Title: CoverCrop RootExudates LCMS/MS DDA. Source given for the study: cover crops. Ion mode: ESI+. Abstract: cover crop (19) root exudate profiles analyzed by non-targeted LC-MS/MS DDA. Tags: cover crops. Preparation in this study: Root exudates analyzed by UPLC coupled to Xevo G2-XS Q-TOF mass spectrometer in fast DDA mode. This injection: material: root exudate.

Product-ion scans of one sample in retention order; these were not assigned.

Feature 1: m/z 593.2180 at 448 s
• [323.1427]=100
• [323.1584]=48
• [324.1501]=33
• [516.1891]=30
• [546.7856]=28
• [135.0626]=26
• [489.1144]=26
• [282.1417]=22
• [222.0931]=22
• [243.1092]=22
• [349.1350]=22
• [129.0797]=21
• [242.9978]=20
• [352.1300]=20
• [453.1278]=20
• [483.6609]=20
• [359.9582]=19
• [246.0401]=18
• [324.1668]=18
• [285.1526]=17
• [538.3863]=17
• [542.8148]=17
• [575.1709]=17
• [152.1087]=16
• [207.0663]=16
• [319.0987]=16
• [514.2927]=16
• [363.1375]=15
• [516.2679]=15
• [235.1041]=14
• [508.2581]=14
• [584.2994]=14
• [217.1038]=14
• [224.0628]=14
• [446.8876]=14
• [553.1211]=14

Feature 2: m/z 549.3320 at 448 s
• [521.2706]=100
• [430.2737]=72
• [285.1394]=66
• [149.0298]=41
• [144.0709]=40
• [209.0741]=38
• [368.2708]=37
• [505.3098]=37
• [323.2012]=33
• [125.0979]=29
• [182.0749]=28
• [454.7388]=28
• [508.2787]=28
• [469.2786]=26
• [472.0988]=26
• [341.1341]=25
• [163.1171]=25
• [476.9012]=25
• [257.1193]=24
• [112.1174]=23
• [429.2878]=23
• [470.0822]=23
• [492.2860]=23
• [514.2499]=23
• [532.3094]=23
• [217.1246]=22
• [249.1708]=22
• [375.1917]=22
• [489.2515]=22
• [509.3222]=22
• [516.7535]=22
• [173.0544]=21
• [349.1407]=21
• [464.1815]=21
• [503.0789]=21
• [373.1538]=20

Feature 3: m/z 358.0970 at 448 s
• [318.2169]=100
• [277.2119]=72
• [277.1925]=61
• [340.2027]=52
• [297.1060]=50
• [100.1180]=37
• [297.1284]=37
• [137.1302]=36
• [95.0866]=34
• [322.2787]=33
• [227.0621]=32
• [260.2298]=32
• [312.2321]=27
• [324.2068]=27
• [84.0488]=26
• [265.0497]=25
• [299.1909]=25
• [277.1541]=24
• [200.0699]=23
• [295.1744]=23
• [217.1053]=22
• [113.0474]=21
• [158.9528]=21
• [227.1195]=21
• [225.1033]=20
• [241.1135]=20
• [160.0733]=19
• [197.0844]=19
• [299.1615]=19
• [230.0868]=18
• [243.0972]=18
• [285.1225]=18
• [323.2728]=18
• [112.1126]=18
• [154.1038]=18
• [261.1891]=18

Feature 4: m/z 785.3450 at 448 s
• [604.2797]=100
• [477.2168]=92
• [576.2847]=69
• [605.2763]=33
• [659.2869]=11
• [478.2174]=10
• [577.2876]=9
• [577.2721]=9
• [548.2782]=8
• [549.2892]=8
• [330.1482]=8
• [658.2868]=7
• [740.3382]=7
• [548.3018]=7
• [758.3558]=7
• [757.3570]=7
• [785.3415]=5
• [669.2559]=5
• [313.1178]=5
• [120.0783]=5
• [478.2331]=5
• [606.2883]=5
• [488.1904]=5
• [758.3841]=4
• [505.2147]=4
• [489.1909]=4
• [341.1252]=4
• [587.2641]=4
• [651.2549]=4
• [713.3394]=3
• [313.1351]=3
• [488.1746]=3
• [506.2054]=3
• [623.2345]=3
• [671.3901]=3
• [450.2238]=3

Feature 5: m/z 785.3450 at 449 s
• [604.2794]=100
• [477.2127]=73
• [576.2797]=46
• [605.2803]=39
• [548.2951]=17
• [577.2853]=16
• [478.2226]=16
• [785.3435]=11
• [757.3737]=10
• [559.2463]=9
• [741.3345]=8
• [758.3925]=8
• [506.2222]=8
• [505.2412]=7
• [120.0822]=7
• [755.4025]=6
• [758.3619]=5
• [305.1081]=5
• [505.2094]=5
• [315.2159]=4
• [757.3352]=4
• [414.1892]=4
• [669.2578]=4
• [539.2205]=4
• [489.1897]=4
• [569.5482]=4
• [540.2380]=4
• [434.1781]=3
• [188.0751]=3
• [619.9916]=3
• [458.2624]=3
• [503.2714]=3
• [305.7722]=3
• [451.2147]=3
• [492.6719]=3
• [693.3333]=3

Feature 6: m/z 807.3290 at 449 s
• [807.3359]=100
• [644.2689]=4
• [207.1000]=4
• [745.3437]=2
• [731.2547]=2
• [495.2229]=2
• [763.3288]=2
• [476.2540]=2
• [684.1356]=1
• [335.1348]=1
• [177.1170]=1
• [745.4222]=1
• [790.4240]=1
• [791.2047]=1
• [680.2536]=1
• [628.2723]=1
• [803.5068]=1
• [423.3676]=1
• [620.2535]=1
• [684.0903]=1
• [799.7877]=1
• [419.0927]=1
• [531.1093]=1
• [581.0878]=1
• [668.4043]=1
• [676.1724]=1
• [229.0408]=1
• [279.1460]=1
• [405.1643]=1
• [533.3300]=1
• [645.2734]=1
• [650.1415]=1
• [753.8973]=1
• [767.9097]=1
• [786.8798]=1
• [265.1165]=1

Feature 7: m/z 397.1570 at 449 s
• [110.0342]=100
• [123.0436]=34
• [210.0867]=27
• [209.0802]=26
• [357.2149]=21
• [123.0361]=21
• [211.0950]=19
• [315.1472]=10
• [210.0988]=10
• [397.1532]=9
• [356.1762]=8
• [211.0853]=7
• [234.2934]=6
• [240.1847]=5
• [327.1898]=5
• [357.2005]=5
• [161.0307]=5
• [111.0405]=4
• [315.1344]=4
• [355.1678]=4
• [379.1005]=4
• [212.0905]=4
• [194.0095]=4
• [149.0258]=4
• [356.2295]=4
• [269.1025]=4
• [312.1682]=4
• [210.0712]=4
• [109.0272]=3
• [263.1397]=3
• [239.1255]=3
• [291.1185]=3
• [342.2635]=3
• [122.0386]=3
• [361.1998]=3
• [114.0590]=3

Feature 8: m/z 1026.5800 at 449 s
• [524.4070]=100
• [423.3676]=77
• [542.4199]=51
• [880.5005]=38
• [581.3923]=28
• [524.4337]=24
• [424.3744]=21
• [542.4491]=21
• [525.4294]=20
• [719.4712]=20
• [543.4436]=17
• [700.4401]=16
• [441.3696]=15
• [309.1265]=15
• [981.4473]=14
• [543.4257]=14
• [442.3751]=13
• [392.1587]=13
• [445.2848]=12
• [1007.1526]=11
• [718.4432]=11
• [147.0672]=11
• [701.4538]=10
• [525.4111]=10
• [808.2310]=10
• [177.0371]=10
• [653.4540]=9
• [407.1374]=9
• [278.0835]=9
• [405.3430]=9
• [427.1787]=9
• [682.4393]=8
• [881.5072]=8
• [781.4749]=8
• [377.2224]=8
• [582.3892]=8

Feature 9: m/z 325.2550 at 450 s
• [208.1711]=100
• [180.1777]=38
• [98.9876]=27
• [181.1827]=17
• [107.0563]=14
• [280.1486]=14
• [223.0718]=13
• [100.1155]=12
• [98.0965]=10
• [209.1434]=10
• [238.1089]=10
• [284.1476]=10
• [124.1136]=9
• [149.0348]=9
• [191.0784]=8
• [285.1352]=8
• [121.1030]=8
• [145.1036]=8
• [222.1196]=8
• [224.1436]=7
• [123.0797]=7
• [146.0237]=7
• [126.9759]=6
• [237.1811]=6
• [209.1893]=6
• [125.0966]=5
• [225.1130]=5
• [226.1932]=5
• [238.1259]=5
• [160.9831]=5
• [163.1136]=5
• [71.0519]=5
• [175.9896]=5
• [203.0789]=5
• [214.1110]=5
• [266.0812]=5

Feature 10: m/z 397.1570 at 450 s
• [110.0342]=100
• [209.0829]=35
• [210.0863]=35
• [211.1029]=25
• [123.0457]=16
• [212.0995]=13
• [211.0924]=13
• [123.0369]=12
• [233.0802]=10
• [357.2168]=9
• [210.0965]=8
• [269.1582]=7
• [153.0574]=6
• [298.1526]=6
• [327.0162]=6
• [271.2540]=6
• [273.1456]=6
• [137.0577]=6
• [327.1418]=5
• [211.0862]=5
• [379.2010]=5
• [357.2332]=4
• [297.0854]=4
• [207.0712]=4
• [356.1662]=4
• [269.0562]=4
• [282.1168]=4
• [357.2061]=4
• [243.1212]=3
• [256.2339]=3
• [356.2109]=3
• [235.1980]=3
• [281.0479]=3
• [100.1155]=3
• [194.1073]=3
• [264.0941]=3

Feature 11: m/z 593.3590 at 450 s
• [323.1574]=100
• [357.7182]=60
• [539.2870]=60
• [324.1523]=59
• [96.0531]=58
• [279.1428]=57
• [585.3008]=56
• [305.1374]=52
• [534.7591]=50
• [366.1889]=42
• [525.1428]=41
• [215.0285]=36
• [501.2874]=36
• [575.2802]=36
• [537.6394]=35
• [556.9601]=34
• [455.2379]=31
• [505.3048]=31
• [135.0802]=30
• [189.0493]=30
• [202.1007]=28
• [211.0753]=28
• [293.0865]=28
• [387.1465]=28
• [416.3398]=28
• [452.1179]=28
• [461.0506]=28
• [564.7859]=28
• [502.2075]=27
• [211.1430]=26
• [227.1293]=26

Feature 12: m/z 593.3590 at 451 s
• [299.2110]=100
• [323.1548]=76
• [560.3094]=58
• [321.1723]=53
• [211.0690]=48
• [572.3428]=47
• [184.0853]=40
• [179.0762]=39
• [332.1219]=39
• [145.0713]=36
• [466.1639]=35
• [177.1085]=34
• [547.2745]=34
• [574.6949]=34
• [213.1590]=33
• [393.2133]=33
• [500.2082]=33
• [542.6996]=33
• [538.7736]=32
• [548.2616]=31
• [255.2187]=31
• [339.1654]=31
• [567.8247]=31
• [236.0914]=29
• [483.3115]=29
• [309.0067]=28
• [481.1124]=28
• [585.8065]=28
• [190.1411]=27
• [260.1586]=27
• [276.1458]=27
• [446.1374]=27
• [506.2428]=27
• [575.2971]=27
• [271.0905]=26
• [305.7043]=26

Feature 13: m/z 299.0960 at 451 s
• [241.1861]=100
• [163.0835]=56
• [282.1896]=56
• [165.0558]=51
• [258.1718]=51
• [282.1357]=48
• [243.1010]=38
• [196.0701]=37
• [230.1484]=37
• [247.7984]=34
• [133.0712]=33
• [244.1338]=32
• [93.0685]=28
• [198.0909]=28
• [282.2358]=28
• [295.2987]=28
• [121.0602]=27
• [197.1303]=27
• [227.1240]=27
• [58.0728]=25
• [95.0392]=25
• [125.0267]=25
• [134.9938]=25
• [276.9233]=25
• [284.0641]=25
• [153.0946]=24
• [158.0657]=24
• [243.2026]=24
• [252.1406]=24
• [79.0556]=23
• [133.0295]=23
• [159.0404]=23
• [177.0244]=23
• [188.1105]=23
• [236.1529]=23
• [240.1670]=23

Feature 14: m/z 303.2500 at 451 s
• [139.1245]=100
• [221.2003]=48
• [222.2038]=14
• [140.1271]=5
• [222.2163]=3
• [210.1236]=3
• [105.0388]=2

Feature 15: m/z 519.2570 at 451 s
• [100.1154]=100
• [467.2657]=100
• [461.2479]=66
• [133.0857]=62
• [431.2732]=61
• [187.0679]=58
• [341.1813]=52
• [167.0994]=48
• [161.0676]=47
• [217.1053]=47
• [124.1108]=45
• [269.0794]=45
• [210.0846]=39
• [211.1559]=39
• [295.1012]=38
• [97.0336]=38
• [372.2164]=38
• [137.1314]=36
• [307.1445]=36
• [237.1460]=34
• [241.1224]=33
• [304.3542]=33
• [332.0461]=33
• [409.2717]=33
• [433.1140]=33
• [482.2611]=33
• [100.0536]=31
• [115.0958]=31
• [173.1394]=31
• [236.1261]=31
• [295.1111]=31

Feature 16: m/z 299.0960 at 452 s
• [218.1876]=100
• [226.1372]=92
• [255.2192]=84
• [226.1542]=78
• [109.0183]=70
• [243.1035]=58
• [155.0925]=54
• [211.0728]=54
• [155.0363]=52
• [169.0362]=52
• [224.1979]=52
• [269.0753]=52
• [84.9675]=50
• [93.0675]=50
• [259.1237]=50
• [105.0682]=48
• [219.0350]=48
• [161.1166]=44
• [113.0947]=42
• [240.1724]=42
• [119.0190]=40
• [138.0470]=40
• [171.8547]=40
• [191.9957]=40
• [203.1483]=40
• [272.1998]=40
• [282.2137]=38
• [128.0475]=36
• [138.0088]=36
• [144.0520]=36
• [180.8578]=36
• [201.0487]=36
• [212.1502]=36
• [256.0662]=36
• [258.1855]=36
• [284.0717]=36

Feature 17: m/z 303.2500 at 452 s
• [139.1241]=100
• [221.2021]=84
• [222.2069]=9
• [140.1275]=5
• [140.1403]=4
• [263.1502]=4
• [222.1977]=2

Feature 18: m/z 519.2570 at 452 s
• [501.2882]=100
• [321.1257]=96
• [293.0337]=77
• [475.3591]=74
• [478.2406]=67
• [213.1358]=64
• [313.0331]=60
• [335.0964]=59
• [490.1916]=59
• [130.0420]=51
• [404.2992]=50
• [269.9023]=49
• [441.2894]=49
• [272.1701]=47
• [421.1475]=47
• [509.2415]=46
• [286.1270]=44
• [390.2214]=44
• [438.0801]=44
• [100.1085]=41
• [377.1444]=40
• [383.1212]=40
• [392.2377]=40
• [467.2092]=40
• [277.0941]=39
• [309.1151]=39
• [397.1223]=39
• [477.2152]=39
• [98.1002]=37
• [121.0301]=37
• [135.0789]=37
• [398.1071]=37
• [225.0755]=36
• [255.1227]=36
• [447.3016]=36
• [221.0812]=34

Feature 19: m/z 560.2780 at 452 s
• [551.2878]=100
• [531.2727]=67
• [531.2943]=67
• [401.2186]=63
• [157.0908]=62
• [531.7727]=56
• [81.0749]=50
• [199.1462]=50
• [551.7988]=47
• [213.1140]=39
• [412.6994]=38
• [171.1069]=37
• [520.2376]=36
• [205.0988]=35
• [519.2284]=35
• [283.1170]=32
• [355.1922]=31
• [370.1726]=31
• [432.1866]=30
• [461.2127]=30
• [553.3152]=29
• [489.2994]=28
• [225.0746]=27
• [374.0753]=27
• [544.1595]=27
• [438.2627]=26
• [195.1199]=25
• [389.1666]=24
• [395.8173]=24
• [521.2330]=24
• [178.0967]=23

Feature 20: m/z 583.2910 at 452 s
• [543.1422]=100
• [487.3025]=18
• [540.3096]=18
• [460.7816]=16
• [553.8335]=15
• [452.4594]=15
• [180.1402]=15
• [574.3160]=15
• [395.1874]=14
• [555.8505]=13
• [409.2214]=12
• [424.1967]=11
• [133.0880]=11
• [468.2589]=11
• [287.1622]=10
• [249.1159]=10
• [183.1001]=9
• [189.1718]=9
• [340.9177]=9
• [447.1526]=9
• [541.4139]=9
• [544.2825]=9
• [413.2065]=8
• [398.1798]=8
• [213.1557]=8
• [424.2097]=8
• [328.2070]=8
• [374.9650]=8
• [135.0798]=7
• [463.2933]=7
• [468.7009]=7
• [491.4102]=7
• [219.1330]=7
• [268.1718]=7
• [387.1849]=7
• [465.2396]=7

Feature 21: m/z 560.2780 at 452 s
• [525.2412]=100
• [551.7999]=78
• [525.3297]=77
• [543.2680]=73
• [215.0540]=69
• [306.1383]=66
• [531.7700]=61
• [409.2283]=59
• [217.1210]=54
• [551.2808]=54
• [335.1290]=53
• [531.2694]=53
• [166.0875]=51
• [375.7101]=51
• [389.2361]=46
• [479.0936]=46
• [514.3848]=46
• [297.1358]=45
• [247.1377]=43
• [331.1628]=43
• [227.1405]=42
• [128.9709]=41
• [150.1034]=41
• [171.1244]=41
• [458.2278]=41
• [317.1681]=39
• [215.0802]=38
• [255.1812]=38
• [148.0356]=36
• [187.0760]=36
• [456.2212]=36
• [461.2885]=36
• [217.1053]=35
• [424.3298]=35
• [459.6725]=35
• [129.0898]=34

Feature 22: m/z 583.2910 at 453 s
• [543.1554]=100
• [395.2190]=17
• [566.2927]=14
• [282.2831]=11
• [566.3298]=10
• [491.7685]=8
• [554.3150]=8
• [560.2877]=8
• [106.0336]=8
• [267.0958]=8
• [324.1700]=7
• [467.2531]=7
• [409.9094]=6
• [502.0869]=6
• [81.0714]=6
• [393.1416]=5
• [470.3199]=5
• [541.2885]=5
• [549.2130]=5
• [565.2712]=5
• [267.1205]=5
• [463.3214]=5
• [496.7330]=5
• [530.2203]=5
• [422.2851]=5
• [423.1129]=5
• [542.0819]=5
• [365.1236]=5
• [409.2197]=5
• [388.0944]=4
• [423.1985]=4
• [523.1230]=4

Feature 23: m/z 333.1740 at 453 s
• [315.2028]=100
• [124.0825]=75
• [292.1904]=75
• [156.0561]=68
• [133.1031]=53
• [189.1322]=49
• [259.1953]=49
• [112.1083]=46
• [293.1752]=46
• [158.0276]=44
• [161.0616]=42
• [162.1078]=42
• [233.1479]=42
• [205.1107]=39
• [233.1678]=39
• [119.0844]=37
• [199.0732]=37
• [251.1560]=37
• [135.1241]=35
• [251.0923]=35
• [183.0482]=33
• [215.0007]=33
• [223.1434]=33
• [305.1040]=33
• [133.0924]=32
• [137.0538]=32
• [191.1798]=32
• [197.1284]=32
• [260.1772]=32
• [287.1860]=32

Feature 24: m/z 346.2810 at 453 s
• [136.1134]=100
• [110.0964]=58
• [246.2196]=53
• [138.1314]=49
• [176.1459]=48
• [105.0712]=39
• [328.3033]=35
• [161.1388]=35
• [227.2058]=33
• [229.2021]=30
• [329.3071]=28
• [231.1409]=27
• [122.1049]=26
• [267.1113]=26
• [131.0830]=24
• [247.2191]=24
• [164.1427]=24
• [118.0906]=22
• [119.0817]=21
• [147.1124]=21
• [80.0434]=20
• [109.0625]=20
• [136.1045]=19
• [164.1483]=19
• [254.1299]=18
• [238.8458]=18
• [247.1281]=17
• [283.2089]=17
• [137.0931]=16
• [163.1593]=16
• [145.9929]=16
• [95.0785]=15
• [128.0739]=15
• [241.1391]=15
• [82.0646]=15
• [134.0991]=15

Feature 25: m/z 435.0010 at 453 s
• [417.2767]=100
• [195.1243]=95
• [347.2097]=61
• [197.0930]=55
• [303.1505]=55
• [377.1865]=48
• [167.1347]=45
• [178.0922]=44
• [267.0381]=42
• [307.1215]=42
• [379.1577]=41
• [215.1898]=39
• [352.7114]=39
• [247.1734]=38
• [271.2008]=36
• [418.3009]=36
• [145.1029]=35
• [167.0779]=35
• [333.2406]=33
• [309.1199]=32
• [373.2526]=32
• [353.1922]=31
• [221.0798]=29
• [365.1573]=29
• [373.2399]=29
• [395.0882]=29
• [395.2525]=29
• [78.0393]=28
• [157.0974]=28
• [177.1274]=28
• [193.0851]=28
• [208.0695]=28
• [223.1541]=28
• [353.2683]=28
• [400.2404]=28
• [395.1596]=27

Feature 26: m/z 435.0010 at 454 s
• [248.1736]=100
• [131.0908]=71
• [159.1185]=67
• [177.0940]=65
• [139.1096]=63
• [201.0180]=63
• [149.0683]=61
• [395.1882]=61
• [417.2702]=49
• [344.3216]=48
• [120.9686]=46
• [329.1959]=46
• [145.0975]=44
• [379.1935]=44
• [395.2243]=42
• [197.0522]=41
• [392.3015]=41
• [371.2445]=40
• [357.0130]=34
• [377.2496]=34
• [171.1258]=31
• [141.0693]=29
• [313.1940]=29
• [377.6685]=29
• [395.2018]=28
• [164.1481]=27
• [184.1327]=26
• [121.1000]=25
• [234.1423]=25
• [313.0334]=25
• [335.1390]=25
• [349.2197]=25
• [354.2257]=25
• [394.2053]=25
• [424.0989]=25
• [247.1718]=24

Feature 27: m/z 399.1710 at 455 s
• [327.1413]=100
• [343.1401]=46
• [359.1845]=34
• [297.1153]=27
• [127.0723]=25
• [123.0879]=25
• [301.2035]=24
• [247.0693]=22
• [317.1306]=21
• [340.1320]=20
• [253.1946]=18
• [197.0449]=17
• [252.2417]=15
• [253.1055]=15
• [358.1563]=14
• [355.1414]=14
• [236.0754]=13
• [284.1170]=13
• [97.0957]=12
• [148.0734]=12
• [185.0956]=12
• [267.1299]=12
• [299.1991]=12
• [359.2519]=12
• [255.1040]=11
• [269.1646]=11
• [298.1062]=11
• [113.0591]=11
• [154.1368]=11
• [268.1055]=11
• [359.2286]=11
• [187.1459]=10
• [197.0794]=10
• [229.0823]=10
• [243.1738]=10
• [223.0905]=10

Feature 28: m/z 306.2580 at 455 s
• [125.1070]=100
• [224.2132]=59
• [224.2228]=19
• [142.1342]=14
• [83.0871]=10
• [225.2178]=10
• [207.1927]=8
• [100.1110]=7
• [145.1141]=5
• [83.0817]=5
• [126.1119]=4
• [265.1703]=4
• [126.1231]=4

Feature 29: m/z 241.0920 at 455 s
• [91.0567]=100
• [143.0857]=55
• [128.0704]=38
• [172.0864]=35
• [79.0552]=35
• [107.0884]=30
• [171.0914]=25
• [171.1219]=24
• [115.0595]=24
• [143.0939]=23
• [154.0726]=20
• [128.0608]=19
• [159.0194]=19
• [117.0438]=18
• [213.1354]=18
• [135.1141]=17
• [168.0788]=16
• [178.0788]=15
• [224.1410]=15
• [172.1065]=15
• [109.1043]=14
• [208.1123]=13
• [127.0552]=13
• [153.0689]=13
• [105.0724]=13
• [71.0525]=13
• [185.1276]=13
• [186.1348]=12
• [97.1048]=12
• [141.0660]=12
• [144.0847]=12
• [155.0857]=12
• [226.1501]=12
• [157.1036]=12
• [95.0901]=11
• [168.1016]=11

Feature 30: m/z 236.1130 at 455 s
• [221.1216]=100
• [222.1238]=21
• [220.1188]=15
• [206.0942]=10
• [205.1027]=6
• [234.1335]=5
• [221.0845]=4
• [129.0716]=4
• [180.0948]=4
• [195.1129]=4
• [106.0702]=4
• [109.1019]=4
• [179.0508]=4
• [147.0615]=3
• [170.1057]=3
• [136.0748]=3
• [206.1787]=3
• [159.0505]=3
• [158.1106]=3
• [128.1526]=3
• [209.0808]=3
• [166.9592]=3
• [207.0973]=2
• [208.1189]=2
• [218.1018]=2
• [57.0717]=2
• [92.0601]=2
• [105.0671]=2
• [177.0689]=2
• [111.0864]=2
• [205.0857]=2
• [221.0198]=2
• [67.0464]=2
• [125.0181]=2
• [133.9498]=2
• [193.1007]=2

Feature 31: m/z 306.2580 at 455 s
• [125.1096]=100
• [224.2118]=47
• [142.1347]=18
• [100.1151]=17
• [83.0895]=13
• [224.2298]=7
• [142.1272]=5
• [126.1100]=5
• [225.2160]=4
• [243.1122]=4
• [203.1205]=4
• [207.1858]=4
• [105.0789]=4
• [121.1025]=4
• [249.0697]=3
• [247.1745]=3
• [105.0682]=3

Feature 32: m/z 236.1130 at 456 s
• [221.1211]=100
• [220.1192]=27
• [165.0718]=20
• [222.1213]=19
• [220.1023]=14
• [116.0705]=11
• [149.0442]=9
• [81.0676]=8
• [192.0877]=7
• [206.0941]=7
• [182.1020]=7
• [134.1092]=7
• [93.0706]=6
• [131.0882]=6
• [108.9664]=6
• [207.1119]=6
• [179.0876]=5
• [176.9215]=5
• [209.1323]=5
• [205.0912]=5
• [206.1033]=5
• [193.1568]=5
• [208.1163]=4
• [194.0905]=4
• [134.0635]=4
• [108.9618]=4
• [177.9287]=4
• [133.1003]=4
• [153.9806]=4
• [221.8227]=4
• [129.0730]=4
• [163.0584]=4
• [53.0316]=3
• [110.9743]=3
• [127.0508]=3
• [135.0289]=3

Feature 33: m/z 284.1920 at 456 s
• [152.1059]=100
• [124.1141]=76
• [152.1163]=31
• [100.1115]=30
• [107.0913]=30
• [83.0916]=22
• [125.0984]=19
• [97.1017]=19
• [77.0466]=18
• [79.0561]=17
• [107.0831]=16
• [98.1047]=15
• [124.1250]=13
• [125.0917]=11
• [244.1305]=9
• [153.0990]=8
• [123.1273]=8
• [153.0875]=8
• [97.1095]=8
• [95.0834]=7
• [93.0685]=7
• [125.1183]=7
• [210.1440]=7
• [67.0520]=7
• [67.0589]=7
• [135.0778]=7
• [148.1209]=6
• [133.0744]=6
• [135.0843]=6
• [100.1200]=5
• [108.0948]=5
• [150.9922]=4
• [83.0852]=4
• [268.1133]=4
• [115.1168]=4
• [153.1185]=4

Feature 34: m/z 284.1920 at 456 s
• [152.1073]=100
• [124.1127]=98
• [107.0853]=21
• [111.0850]=20
• [125.0953]=20
• [100.1139]=17
• [230.1497]=13
• [100.1264]=11
• [83.0823]=10
• [213.1592]=9
• [96.0885]=8
• [81.0699]=8
• [97.1006]=8
• [125.1156]=7
• [160.9948]=7
• [135.1198]=7
• [151.0436]=7
• [100.1075]=7
• [169.0625]=7
• [110.0948]=7
• [100.9305]=6
• [106.0698]=6
• [122.0618]=6
• [95.0912]=6
• [98.0952]=6
• [146.0417]=6
• [174.0968]=6
• [79.0556]=6
• [100.0740]=6
• [236.1414]=6
• [241.1239]=6
• [142.1254]=5
• [97.1069]=5
• [93.0793]=5
• [120.9935]=5
• [153.0976]=5

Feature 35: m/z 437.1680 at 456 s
• [355.6514]=100
• [109.1076]=46
• [281.2346]=42
• [396.1779]=34
• [397.1850]=34
• [396.2215]=33
• [325.2535]=27
• [328.1969]=27
• [183.1187]=26
• [297.2301]=25
• [376.2153]=25
• [339.1799]=23
• [193.1314]=23
• [145.1113]=22
• [95.0945]=21
• [120.0173]=20
• [163.1464]=20
• [285.2370]=20
• [230.0857]=20
• [320.2296]=20
• [338.2682]=20
• [338.2022]=19
• [130.0525]=18
• [213.1665]=18
• [348.2529]=18
• [378.1030]=18
• [392.2230]=18
• [159.1118]=18
• [251.1195]=18
• [300.0405]=18
• [337.0811]=18
• [227.1111]=17
• [234.1987]=17
• [295.1878]=17
• [395.3055]=17
• [143.0824]=15

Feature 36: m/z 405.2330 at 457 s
• [95.0906]=100
• [194.1269]=63
• [308.2905]=55
• [405.2372]=52
• [365.1682]=47
• [317.2075]=38
• [268.1573]=35
• [148.1245]=32
• [259.1405]=32
• [95.0828]=31
• [360.2666]=31
• [121.1073]=29
• [224.2097]=28
• [283.1644]=28
• [343.3985]=28
• [97.1073]=28
• [280.2675]=28
• [308.3058]=28
• [169.0981]=25
• [201.0565]=25
• [142.9426]=23
• [305.1708]=23
• [315.1831]=23
• [122.1114]=22
• [131.0820]=22
• [295.1754]=22
• [311.1431]=22
• [177.0645]=21
• [219.0281]=21
• [107.0847]=20
• [165.0911]=20
• [232.1656]=20
• [301.1448]=20
• [312.1833]=20
• [359.2355]=20
• [149.0234]=19

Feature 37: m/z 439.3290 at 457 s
• [133.1001]=100
• [161.1352]=95
• [149.1331]=82
• [95.0876]=79
• [175.1486]=77
• [201.1627]=72
• [201.1726]=72
• [135.1228]=69
• [215.1871]=64
• [213.1671]=61
• [121.1034]=51
• [245.1887]=51
• [185.1322]=49
• [107.0894]=49
• [187.1529]=47
• [177.1646]=45
• [105.0704]=45
• [227.1867]=44
• [147.1182]=42
• [189.1628]=40
• [255.2082]=39
• [285.2201]=38
• [109.1028]=38
• [159.1133]=38
• [119.0848]=36
• [239.1776]=35
• [227.1762]=32
• [189.1710]=31
• [191.1838]=31
• [165.1259]=30
• [381.3126]=29
• [363.3022]=29
• [139.1114]=29
• [187.1424]=27
• [421.3467]=27
• [215.1777]=27

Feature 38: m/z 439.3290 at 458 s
• [135.1184]=100
• [149.1320]=94
• [227.1808]=84
• [159.1176]=80
• [215.1804]=80
• [201.1642]=73
• [187.1494]=71
• [133.1020]=70
• [421.3488]=69
• [175.1494]=64
• [121.1013]=61
• [245.1900]=60
• [107.0860]=60
• [147.1171]=59
• [95.0856]=57
• [161.1330]=55
• [145.1014]=44
• [177.1637]=44
• [203.1812]=42
• [139.1105]=40
• [119.0871]=39
• [173.1331]=38
• [109.1030]=36
• [381.3186]=28
• [189.1613]=27
• [213.1608]=27
• [105.0687]=27
• [219.1727]=25
• [285.2194]=25
• [95.0914]=24
• [123.1159]=22
• [149.1419]=22
• [422.3503]=20
• [93.0717]=19
• [185.1335]=19
• [163.1469]=19

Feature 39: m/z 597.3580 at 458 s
• [421.3468]=100
• [245.1868]=38
• [149.1339]=35
• [175.1512]=34
• [579.3642]=33
• [245.2001]=29
• [422.3402]=28
• [189.1627]=26
• [285.2204]=23
• [121.1027]=22
• [161.1325]=20
• [203.1821]=20
• [187.1474]=20
• [219.1830]=19
• [273.2206]=19
• [95.0857]=17
• [403.3356]=17
• [215.1826]=15
• [579.3810]=15
• [177.1618]=15
• [173.1336]=15
• [259.2094]=15
• [133.1035]=14
• [201.1677]=14
• [283.2441]=13
• [135.1179]=13
• [219.1705]=13
• [381.3224]=12
• [351.1777]=12
• [580.3801]=11
• [365.2018]=11
• [231.1789]=10
• [440.3513]=10
• [285.2323]=10
• [283.2051]=9
• [220.1782]=9

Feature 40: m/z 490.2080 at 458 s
• [305.1557]=100
• [368.1597]=79
• [490.2151]=73
• [377.2283]=64
• [364.2411]=59
• [429.3332]=59
• [454.2074]=59
• [336.6857]=57
• [429.3191]=54
• [418.2075]=50
• [430.2678]=50
• [444.3123]=48
• [224.1478]=46
• [273.1602]=46
• [261.0336]=45
• [227.1600]=43
• [263.0933]=43
• [399.2823]=43
• [172.0250]=41
• [107.0901]=37
• [187.0578]=37
• [319.1353]=37
• [381.2940]=37
• [391.2487]=37
• [455.7568]=37
• [120.0893]=36
• [210.0994]=36
• [405.2767]=36
• [437.1674]=36
• [445.3090]=36
• [96.0501]=34
• [111.0428]=34
• [112.0801]=34
• [113.1135]=34
• [175.1465]=34
• [349.1905]=34
